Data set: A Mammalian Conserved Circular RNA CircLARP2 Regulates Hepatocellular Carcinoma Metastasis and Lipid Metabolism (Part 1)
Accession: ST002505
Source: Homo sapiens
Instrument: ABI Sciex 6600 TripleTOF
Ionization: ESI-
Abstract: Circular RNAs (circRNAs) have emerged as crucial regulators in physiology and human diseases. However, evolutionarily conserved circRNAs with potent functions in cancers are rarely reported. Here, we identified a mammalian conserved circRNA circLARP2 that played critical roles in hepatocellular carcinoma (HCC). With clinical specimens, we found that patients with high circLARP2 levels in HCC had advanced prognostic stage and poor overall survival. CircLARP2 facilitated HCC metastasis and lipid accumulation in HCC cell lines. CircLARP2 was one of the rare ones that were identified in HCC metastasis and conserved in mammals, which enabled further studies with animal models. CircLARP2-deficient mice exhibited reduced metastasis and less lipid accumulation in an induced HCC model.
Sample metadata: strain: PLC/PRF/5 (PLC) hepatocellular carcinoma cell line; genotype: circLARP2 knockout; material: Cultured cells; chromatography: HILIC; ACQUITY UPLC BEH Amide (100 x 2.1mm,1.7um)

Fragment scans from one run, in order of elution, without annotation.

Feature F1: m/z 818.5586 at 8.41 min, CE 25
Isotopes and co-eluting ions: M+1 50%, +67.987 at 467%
	(89.0236,100)
	(112.9852,52)
	(126.0554,39)
	(269.2142,55)
	(271.2293,57)
	(327.2390,53)
	(554.5389,43)

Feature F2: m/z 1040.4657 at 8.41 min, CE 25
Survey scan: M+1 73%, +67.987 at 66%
	(101.0238,6)
	(174.9559,100)
	(179.0565,7)
	(242.9444,29)
	(538.4437,7)

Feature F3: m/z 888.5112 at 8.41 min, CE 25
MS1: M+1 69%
	(115.9203,23)
	(130.9832,48)
	(157.8408,17)
	(158.9780,100)
	(210.8243,17)
	(455.2187,17)

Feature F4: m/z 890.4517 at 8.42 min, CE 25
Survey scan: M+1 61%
	(131.0816,34)
	(143.9830,33)
	(534.2189,41)
	(634.4949,39)
	(754.4704,85)
	(822.4978,39)
	(847.2594,45)
	(890.4553,100)

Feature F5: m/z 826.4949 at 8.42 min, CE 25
	(78.9581,25)
	(96.9592,87)
	(96.9691,45)
	(253.2186,44)
	(254.2233,38)
	(255.2247,18)
	(279.2335,24)
	(281.2490,12)
	(303.2343,100)
	(304.2387,98)
	(305.2412,53)
	(357.0261,11)
	(766.5338,85)
	(780.4879,27)

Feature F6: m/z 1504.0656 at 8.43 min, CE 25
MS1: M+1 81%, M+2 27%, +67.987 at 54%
	(113.3704,6)
	(134.8149,5)
	(162.2762,4)
	(227.2013,11)
	(253.2181,100)
	(279.2346,27)
	(358.9520,5)
	(478.2927,6)
	(714.5103,83)
	(774.5316,7)

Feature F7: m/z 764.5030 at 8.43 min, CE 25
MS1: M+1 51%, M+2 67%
	(168.0426,7)
	(224.0695,3)
	(227.2025,9)
	(253.2180,100)
	(259.2435,6)
	(279.2336,14)
	(303.2341,87)
	(329.2470,3)
	(478.2976,7)
	(704.5281,3)
	(714.5102,18)

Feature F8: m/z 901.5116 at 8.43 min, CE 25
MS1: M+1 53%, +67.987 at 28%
	(78.9579,10)
	(102.9561,22)
	(112.9850,11)
	(152.9955,14)
	(241.0122,20)
	(253.2188,11)
	(255.2301,12)
	(279.2339,17)
	(304.2356,10)
	(553.2834,12)
	(833.5200,100)
	(841.5568,13)

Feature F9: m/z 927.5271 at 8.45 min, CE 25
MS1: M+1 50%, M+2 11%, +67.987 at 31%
	(102.9560,5)
	(112.9850,13)
	(129.9746,5)
	(152.9954,8)
	(176.8799,5)
	(241.0125,14)
	(279.2339,19)
	(281.2491,25)
	(325.7072,5)
	(417.2435,11)
	(436.1779,4)
	(579.2925,9)
	(792.1481,5)
	(859.5380,100)

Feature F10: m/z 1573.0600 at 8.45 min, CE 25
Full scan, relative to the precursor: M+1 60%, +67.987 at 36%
	(77.0819,11)
	(79.3668,11)
	(90.7392,11)
	(100.4910,10)
	(108.5687,12)
	(112.9848,100)
	(127.1575,11)
	(162.4487,12)
	(174.3536,12)
	(281.2477,14)
	(383.2265,12)
	(429.1093,13)
	(737.2520,15)
	(883.5301,25)
	(884.5524,36)
	(1540.1071,13)

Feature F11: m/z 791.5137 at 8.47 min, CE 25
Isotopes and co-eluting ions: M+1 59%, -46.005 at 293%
	(78.9582,17)
	(102.9561,100)
	(232.0432,11)
	(238.8868,11)
	(253.2179,48)
	(254.2209,13)
	(329.2507,44)
	(330.2525,42)
	(375.2301,59)
	(376.2352,52)
	(393.2425,20)
	(573.6490,11)
	(704.4754,25)
	(737.9718,12)

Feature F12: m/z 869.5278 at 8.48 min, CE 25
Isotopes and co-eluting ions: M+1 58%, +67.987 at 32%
	(112.9849,100)
	(180.9728,11)
	(673.5278,11)

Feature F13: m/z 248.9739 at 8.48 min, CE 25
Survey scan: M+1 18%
	(112.9849,15)
	(180.9124,1)
	(180.9735,1)
	(248.9739,100)

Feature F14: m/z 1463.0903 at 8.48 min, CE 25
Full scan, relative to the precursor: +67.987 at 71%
	(78.9583,4)
	(168.0429,7)
	(253.2186,11)
	(673.5318,100)
	(714.5110,5)

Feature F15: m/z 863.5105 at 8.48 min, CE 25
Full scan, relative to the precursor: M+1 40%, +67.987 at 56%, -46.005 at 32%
	(146.9606,24)
	(152.9957,4)
	(174.9559,100)

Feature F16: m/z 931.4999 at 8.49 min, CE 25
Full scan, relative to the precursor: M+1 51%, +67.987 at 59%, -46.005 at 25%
	(146.9611,12)
	(174.9559,100)
	(242.9442,11)
	(498.5940,3)
	(879.8603,3)

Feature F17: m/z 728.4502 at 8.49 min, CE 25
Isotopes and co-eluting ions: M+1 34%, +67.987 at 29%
	(94.9622,9)
	(227.2024,39)
	(253.2188,100)
	(417.1889,10)
	(421.2314,9)
	(660.4662,35)

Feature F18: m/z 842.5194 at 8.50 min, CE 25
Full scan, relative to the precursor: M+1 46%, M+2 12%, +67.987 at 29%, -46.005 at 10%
	(112.9849,100)

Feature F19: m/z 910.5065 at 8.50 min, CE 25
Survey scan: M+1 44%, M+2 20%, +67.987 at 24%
	(91.9631,3)
	(112.9850,100)
	(144.0695,4)
	(152.9958,7)
	(180.9735,9)
	(241.0121,17)
	(303.2341,6)
	(304.2396,5)
	(307.2668,7)
	(308.2701,4)
	(444.2528,5)
	(790.3786,4)
	(842.4495,6)

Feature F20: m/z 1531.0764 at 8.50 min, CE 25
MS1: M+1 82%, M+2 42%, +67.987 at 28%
	(82.7054,6)
	(107.3981,7)
	(112.9848,100)
	(168.0421,6)
	(172.3014,6)
	(194.1028,6)
	(253.2190,12)
	(279.2343,10)
	(281.2576,6)
	(460.2593,7)
	(476.4976,6)
	(479.3843,8)
	(673.5343,42)
	(714.5089,7)
	(742.9986,7)
	(1234.8251,8)

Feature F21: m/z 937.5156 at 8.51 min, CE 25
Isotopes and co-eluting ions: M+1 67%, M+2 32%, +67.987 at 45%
	(88.8991,4)
	(99.8733,4)
	(112.9849,100)
	(180.9728,10)
	(203.0357,4)
	(248.9623,11)
	(691.1370,5)

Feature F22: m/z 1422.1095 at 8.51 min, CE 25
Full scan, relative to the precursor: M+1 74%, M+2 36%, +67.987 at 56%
	(78.9582,4)
	(168.0429,8)
	(673.5316,100)
	(674.5308,3)

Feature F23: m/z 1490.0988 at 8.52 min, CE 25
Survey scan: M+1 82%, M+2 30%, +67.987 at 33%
	(78.9583,6)
	(112.9850,100)
	(168.0434,7)
	(190.9738,3)
	(253.2196,6)
	(279.2340,6)
	(521.6995,4)
	(673.5315,70)
	(674.5367,35)
	(902.2104,3)
	(1166.5360,4)
	(1451.5807,4)

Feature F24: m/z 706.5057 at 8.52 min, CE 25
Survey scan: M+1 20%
	(78.9583,6)
	(168.0430,21)
	(199.1706,45)
	(227.2021,100)
	(255.2346,17)
	(263.2005,5)
	(277.9407,5)
	(480.7328,5)
	(500.5021,4)
	(547.0789,5)
	(646.4836,42)

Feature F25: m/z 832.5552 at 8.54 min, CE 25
	(78.9583,21)
	(82.0320,6)
	(100.9522,5)
	(101.1124,5)
	(102.9558,13)
	(152.9955,47)
	(241.0125,8)
	(279.2353,9)
	(281.2497,100)
	(283.2417,11)
	(327.2350,58)
	(417.2448,43)
	(435.2527,25)
	(462.3029,7)
	(505.0054,6)
	(745.4894,36)
	(745.6235,7)
	(772.5370,31)

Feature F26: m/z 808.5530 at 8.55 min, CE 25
	(78.9582,29)
	(96.9687,4)
	(152.9954,65)
	(253.2194,4)
	(255.2336,31)
	(279.2342,4)
	(281.2494,100)
	(283.2439,5)
	(303.2338,28)
	(327.2350,13)
	(329.2479,12)
	(391.2253,17)
	(409.2399,6)
	(417.2424,53)
	(435.2525,26)
	(439.2274,9)
	(721.4838,57)
	(748.5393,9)

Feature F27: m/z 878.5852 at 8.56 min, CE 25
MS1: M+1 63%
	(112.9850,13)
	(125.0961,13)
	(171.1026,17)
	(174.9562,20)
	(223.9774,15)
	(229.1443,14)
	(267.9677,54)
	(281.2493,100)
	(327.2332,14)
	(345.2447,44)
	(490.3317,23)
	(670.5477,14)
	(818.5758,15)

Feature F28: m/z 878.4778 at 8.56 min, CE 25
	(171.1021,22)
	(174.9558,20)
	(267.9698,53)
	(281.2495,100)
	(327.2317,15)
	(345.2454,35)
	(490.3311,15)
	(818.5882,16)

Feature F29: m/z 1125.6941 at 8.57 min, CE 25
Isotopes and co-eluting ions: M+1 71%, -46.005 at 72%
	(94.1247,33)
	(101.0234,41)
	(142.0129,28)
	(161.0449,30)
	(173.1394,27)
	(179.0548,36)
	(202.0721,33)
	(869.0894,33)
	(876.6063,48)
	(1079.6919,100)

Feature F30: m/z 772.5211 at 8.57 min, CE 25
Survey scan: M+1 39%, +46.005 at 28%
	(136.8899,17)
	(145.8188,21)
	(249.1867,74)
	(255.2344,37)
	(279.2342,80)
	(280.2379,47)
	(281.2500,88)
	(282.2534,42)
	(327.2328,41)
	(621.3145,21)
	(712.4851,28)
	(772.5248,100)

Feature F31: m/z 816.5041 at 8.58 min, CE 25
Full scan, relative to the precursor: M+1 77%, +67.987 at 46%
	(78.9587,10)
	(112.9850,100)
	(223.9632,9)
	(253.2184,11)
	(401.2478,47)
	(534.2213,15)

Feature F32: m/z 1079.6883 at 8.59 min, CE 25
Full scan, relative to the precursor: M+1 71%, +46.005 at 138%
	(77.9494,7)
	(89.0236,22)
	(100.0401,13)
	(101.0234,35)
	(113.0240,21)
	(119.0345,13)
	(161.0456,35)
	(179.0562,23)
	(202.0718,13)
	(221.0683,10)
	(234.0755,8)
	(262.0948,25)
	(304.1030,12)
	(534.4966,21)
	(552.5039,13)
	(696.5443,10)
	(876.6132,30)
	(1079.6904,100)

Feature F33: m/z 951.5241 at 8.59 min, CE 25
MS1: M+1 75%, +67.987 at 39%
	(81.9965,5)
	(199.0216,5)
	(241.0120,32)
	(281.2485,9)
	(283.2655,14)
	(301.2189,17)
	(398.6738,6)
	(419.2589,7)
	(419.4382,6)
	(585.0106,6)
	(883.5380,100)

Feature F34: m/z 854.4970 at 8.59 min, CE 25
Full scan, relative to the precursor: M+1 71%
	(102.0783,8)
	(140.0105,9)
	(178.9728,8)
	(196.0360,7)
	(279.2343,61)
	(283.2445,30)
	(291.0503,8)
	(327.2341,100)
	(345.2466,17)
	(476.2753,15)
	(786.5138,52)
	(786.6562,9)
	(794.5709,12)

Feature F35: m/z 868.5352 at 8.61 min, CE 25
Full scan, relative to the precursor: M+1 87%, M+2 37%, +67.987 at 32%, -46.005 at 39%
	(112.9849,100)

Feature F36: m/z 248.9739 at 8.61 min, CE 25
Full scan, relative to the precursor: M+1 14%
	(112.9849,11)
	(240.1638,1)
	(248.9740,100)

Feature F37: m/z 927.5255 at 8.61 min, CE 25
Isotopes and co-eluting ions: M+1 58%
	(152.9962,11)
	(206.1760,9)
	(241.0123,18)
	(279.2327,17)
	(281.2496,21)
	(332.9969,10)
	(417.2466,12)
	(530.8924,8)
	(859.5372,100)

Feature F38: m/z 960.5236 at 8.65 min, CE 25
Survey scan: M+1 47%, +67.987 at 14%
	(112.9849,100)
	(174.9568,4)
	(180.9731,7)
	(301.9464,8)
	(303.2974,3)
	(493.7887,3)

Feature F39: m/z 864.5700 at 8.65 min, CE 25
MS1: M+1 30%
	(174.9563,74)
	(178.0523,34)
	(267.2344,81)
	(268.2377,93)
	(269.2402,46)
	(284.2497,41)
	(327.2348,87)
	(328.2386,67)
	(329.2403,51)
	(804.5477,100)

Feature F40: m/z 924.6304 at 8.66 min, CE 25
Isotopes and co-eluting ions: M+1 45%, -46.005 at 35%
	(89.0234,53)
	(98.0523,12)
	(101.0234,38)
	(105.9139,11)
	(113.0238,20)
	(119.0341,26)
	(131.0343,12)
	(143.0339,13)
	(149.8163,11)
	(161.0450,49)
	(179.0557,52)
	(206.8620,11)
	(301.9005,18)
	(326.9738,10)
	(477.8491,12)
	(878.6238,100)

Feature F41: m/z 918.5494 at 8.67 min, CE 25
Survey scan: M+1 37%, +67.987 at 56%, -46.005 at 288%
	(101.8663,4)
	(112.9849,100)
	(197.8685,5)
	(198.9821,5)
	(246.7575,4)
	(673.7245,5)
	(860.5388,10)

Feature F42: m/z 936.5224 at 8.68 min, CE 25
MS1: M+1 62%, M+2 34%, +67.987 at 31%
	(90.0776,7)
	(112.9850,100)
	(171.9349,6)
	(180.9724,8)
	(237.7769,6)
	(241.0118,9)
	(301.9047,17)
	(366.3555,7)
	(391.2739,8)
	(465.5694,7)
	(536.9269,7)
	(588.4261,7)
	(851.9933,7)

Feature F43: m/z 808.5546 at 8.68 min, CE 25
	(78.9580,20)
	(152.9953,64)
	(253.2175,14)
	(255.2332,26)
	(279.2328,7)
	(281.2495,100)
	(301.9533,12)
	(303.2346,27)
	(327.2339,17)
	(329.2494,14)
	(391.2257,15)
	(409.2356,7)
	(417.2445,50)
	(434.2593,7)
	(435.2518,28)
	(439.2281,8)
	(721.4861,46)
	(748.5364,26)

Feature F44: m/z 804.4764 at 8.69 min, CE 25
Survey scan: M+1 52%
	(112.9849,27)
	(140.0116,5)
	(196.0376,4)
	(253.2179,41)
	(259.2454,6)
	(281.2494,9)
	(303.2338,100)
	(327.2339,3)
	(450.2653,7)
	(721.8791,3)
	(736.4962,30)
	(744.5672,3)

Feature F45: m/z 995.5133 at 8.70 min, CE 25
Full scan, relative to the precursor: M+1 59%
	(223.0020,13)
	(241.0127,18)
	(315.0980,10)
	(417.2405,10)
	(614.4998,10)
	(859.5374,100)

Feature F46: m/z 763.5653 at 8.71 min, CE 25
	(78.9581,7)
	(168.0429,30)
	(227.2020,30)
	(228.2056,15)
	(241.2178,35)
	(242.2213,20)
	(253.2181,50)
	(254.2215,34)
	(267.2340,29)
	(268.2374,23)
	(329.2500,5)
	(330.2542,4)
	(703.5295,100)

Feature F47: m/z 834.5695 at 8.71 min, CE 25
	(78.9583,31)
	(152.9953,62)
	(241.0123,24)
	(255.2341,32)
	(256.2363,14)
	(279.2341,35)
	(280.2365,21)
	(281.2496,100)
	(283.2438,20)
	(327.2353,47)
	(329.2486,32)
	(391.2279,16)
	(392.2294,16)
	(417.2427,52)
	(435.2541,20)
	(465.2443,12)
	(747.5001,34)
	(774.5496,33)

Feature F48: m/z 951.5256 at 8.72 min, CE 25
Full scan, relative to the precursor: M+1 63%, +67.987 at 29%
	(145.9429,11)
	(217.8546,10)
	(223.0064,9)
	(241.0123,17)
	(283.2646,16)
	(419.2612,11)
	(427.8683,9)
	(883.5370,100)

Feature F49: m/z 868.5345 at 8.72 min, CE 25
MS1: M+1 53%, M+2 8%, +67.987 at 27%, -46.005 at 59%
	(112.9849,100)
	(301.9019,3)

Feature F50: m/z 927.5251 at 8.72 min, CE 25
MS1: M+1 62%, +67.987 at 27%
	(152.9955,6)
	(223.0030,4)
	(241.0120,18)
	(255.2341,8)
	(279.2343,14)
	(281.2501,10)
	(305.2506,10)
	(391.2257,5)
	(417.2442,7)
	(559.2371,3)
	(579.3016,6)
	(859.5365,100)

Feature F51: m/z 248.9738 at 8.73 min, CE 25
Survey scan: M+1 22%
	(112.9848,16)
	(140.0907,1)
	(153.0152,1)
	(248.9739,100)

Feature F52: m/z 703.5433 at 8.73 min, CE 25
	(78.9581,21)
	(168.0428,77)
	(227.2019,22)
	(228.2055,13)
	(241.2177,33)
	(242.2213,20)
	(253.2181,51)
	(254.2214,34)
	(267.2339,24)
	(268.2371,19)
	(467.2984,2)
	(703.5390,100)

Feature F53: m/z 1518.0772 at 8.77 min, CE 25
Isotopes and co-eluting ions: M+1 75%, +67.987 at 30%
	(106.1662,10)
	(126.6801,13)
	(241.2176,24)
	(253.2190,100)
	(267.2351,17)
	(277.2170,17)
	(279.2339,36)
	(513.2918,12)
	(702.5148,66)
	(740.5255,63)
	(1169.4832,13)

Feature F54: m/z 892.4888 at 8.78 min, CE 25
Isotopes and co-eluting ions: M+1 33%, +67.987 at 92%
	(96.0214,5)
	(112.9849,62)
	(146.9608,32)
	(174.9559,100)
	(319.9724,5)
	(459.2050,6)
	(511.2045,6)
	(734.0286,6)

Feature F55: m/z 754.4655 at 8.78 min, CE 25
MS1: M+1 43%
	(123.0976,4)
	(168.0429,9)
	(170.2184,4)
	(175.0062,5)
	(227.2028,5)
	(241.2189,10)
	(253.2178,100)
	(253.2467,6)
	(255.2339,6)
	(267.2351,7)
	(279.2334,10)
	(435.2708,5)
	(469.2020,4)
	(484.0338,4)
	(686.4753,20)
	(702.5168,6)
	(704.5389,15)
	(754.4641,7)

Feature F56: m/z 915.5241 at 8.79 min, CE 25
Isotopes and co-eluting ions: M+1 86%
	(104.9142,10)
	(112.9849,19)
	(213.9368,22)
	(241.0124,17)
	(265.0709,11)
	(267.2337,11)
	(281.2498,16)
	(301.9005,20)
	(450.8924,12)
	(683.8966,14)
	(708.8149,14)
	(743.3154,11)
	(847.5400,100)

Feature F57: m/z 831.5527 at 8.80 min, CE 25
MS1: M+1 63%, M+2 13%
	(112.9849,100)
	(703.5414,8)

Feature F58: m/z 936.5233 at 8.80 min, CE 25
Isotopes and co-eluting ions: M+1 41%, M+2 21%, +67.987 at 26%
	(112.9849,100)
	(180.9736,9)
	(241.0123,10)
	(291.8982,7)
	(653.8763,8)
	(748.2370,6)
	(868.4827,7)
	(903.1368,7)

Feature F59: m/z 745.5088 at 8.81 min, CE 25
	(78.9582,14)
	(104.9165,10)
	(151.8924,9)
	(152.9959,13)
	(164.0255,8)
	(168.0434,24)
	(236.9682,10)
	(244.8278,11)
	(253.2188,31)
	(255.2341,21)
	(279.2348,37)
	(281.2496,53)
	(301.2175,10)
	(385.0633,9)
	(444.2698,10)
	(524.0020,10)
	(685.5294,100)
	(745.5062,50)

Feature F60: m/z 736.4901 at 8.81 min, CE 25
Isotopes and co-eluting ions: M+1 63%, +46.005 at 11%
	(140.0114,5)
	(196.0383,3)
	(227.2019,32)
	(241.2179,28)
	(253.2178,46)
	(255.2334,6)
	(259.2441,8)
	(277.2189,3)
	(279.2337,3)
	(281.2502,4)
	(303.2339,100)
	(450.2645,8)
	(676.4995,18)
	(736.4944,17)
